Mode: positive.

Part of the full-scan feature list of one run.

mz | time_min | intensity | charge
145.961 | 15.15 | 4.1e1 | -
580.583 | 15.15 | 2.9e1 | -
576.551 | 15.15 | 2.7e1 | -
496.495 | 15.15 | 2.5e1 | -
101.966 | 15.15 | 1.2e1 | -
109.521 | 15.15 | 1.1e1 | -
207.020 | 15.15 | 6.6e0 | -
524.518 | 15.16 | 3.9e1 | -
101.012 | 15.16 | 3.7e1 | -
608.623 | 15.16 | 2.9e1 | -
540.547 | 15.16 | 2.6e1 | -
111.279 | 15.16 | 1.4e1 | -
574.538 | 15.17 | 2.3e1 | -
289.905 | 15.17 | 8.5e0 | -
145.958 | 15.18 | 4.4e1 | -
509.487 | 15.18 | 1.8e1 | -
207.024 | 15.18 | 1.6e1 | -
185.992 | 15.18 | 1.2e1 | -
496.480 | 15.19 | 3.2e1 | -
582.605 | 15.19 | 2.3e1 | -
605.582 | 15.19 | 2.3e1 | -
103.959 | 15.19 | 2.0e1 | -
215.893 | 15.19 | 1.0e1 | -
508.490 | 15.20 | 3.8e1 | -
522.510 | 15.20 | 3.4e1 | -
592.593 | 15.20 | 3.4e1 | -
138.979 | 15.20 | 2.9e1 | -
636.656 | 15.20 | 2.7e1 | -
498.510 | 15.20 | 2.6e1 | -
158.969 | 15.20 | 1.7e1 | -
102.090 | 15.20 | 1.4e1 | -
124.968 | 15.20 | 1.2e1 | -
626.566 | 15.20 | 1.2e1 | -
702.706 | 15.20 | 9.1e0 | -
548.520 | 15.20 | 4.1e1 | -
245.891 | 15.20 | 3.6e1 | -
520.494 | 15.20 | 2.8e1 | -
644.622 | 15.20 | 2.7e1 | -
488.421 | 15.20 | 6.1e0 | -
526.542 | 15.21 | 2.8e1 | -
